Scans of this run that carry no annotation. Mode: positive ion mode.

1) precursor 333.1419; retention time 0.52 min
51.206 5
56.780 6
58.130 6
79.673 6
80.121 7
87.728 6
101.367 7
106.022 7
123.524 8
131.546 7
149.059 18
211.395 8
333.142 100

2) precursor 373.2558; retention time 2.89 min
57.047 4
84.081 8
373.256 100

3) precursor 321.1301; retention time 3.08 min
79.054 5
95.086 6
107.085 8
119.086 6
140.069 5
154.145 5
239.106 7
285.183 10
303.134 11
321.131 100

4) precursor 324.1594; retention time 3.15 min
81.070 2
119.146 2
138.829 2
324.159 100

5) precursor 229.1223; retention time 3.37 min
56.965 8
107.049 3
148.052 3
162.033 3
167.024 3
171.038 9
176.030 13
180.044 3
185.036 100
186.038 4
194.041 82
195.043 3
203.045 4
229.122 4

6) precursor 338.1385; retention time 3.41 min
74.080 5
81.070 6
84.081 16
95.085 7
114.857 6
151.990 6
159.119 6
279.100 11
338.138 100

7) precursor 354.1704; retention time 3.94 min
84.081 11
84.960 10
89.068 6
106.935 6
147.960 7
159.006 7
181.084 7
237.106 6
255.102 9
295.131 7
305.121 8
336.159 13
338.089 7
354.169 100

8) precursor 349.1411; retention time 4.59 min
56.055 5
74.960 5
84.059 5
349.140 100

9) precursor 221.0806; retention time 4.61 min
90.976 22
119.085 9
133.101 6
153.074 5
157.017 8
193.038 7
221.081 100

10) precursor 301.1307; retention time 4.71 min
74.949 5
83.069 6
105.070 14
119.085 6
241.159 21
301.131 100

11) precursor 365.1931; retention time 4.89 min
84.941 5
234.017 5
304.032 6
343.700 6
365.193 100

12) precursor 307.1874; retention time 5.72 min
307.116 6
307.151 14
307.187 100
307.223 7

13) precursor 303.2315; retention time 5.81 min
70.065 28
76.031 29
95.085 46
157.101 40
159.117 33
199.148 56
202.994 30
227.179 65
239.179 51
284.295 29
303.231 100

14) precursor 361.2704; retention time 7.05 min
75.075 6
169.952 5
241.087 5
253.122 11
297.148 7
361.271 100

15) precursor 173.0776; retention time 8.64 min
152.805 7
164.832 7
173.079 100

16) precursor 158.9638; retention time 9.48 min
78.944 6
90.977 100

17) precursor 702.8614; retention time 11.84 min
90.976 56
158.964 58
226.951 100
227.957 2
294.937 5
362.926 11
393.301 2
430.916 2

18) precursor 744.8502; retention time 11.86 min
64.978 58
90.977 8
162.194 6
185.969 5
200.952 100
201.107 5
210.175 5
226.952 8
235.085 6
336.926 21
404.917 8
483.824 6
718.212 5

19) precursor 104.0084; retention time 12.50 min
60.987 8
62.929 2
78.997 16
84.960 5
97.007 100
99.003 5

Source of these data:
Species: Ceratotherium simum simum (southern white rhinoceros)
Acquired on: Q Exactive
Sample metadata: method: C18 reverse phase, positive ESI, Q Exactive; material: feces; health: healthy; extract: methanol-water (1:1); sex: male
Study: SD Zoo - Rhino fecal samples 2019
Tags: Rhino, fecal
MassIVE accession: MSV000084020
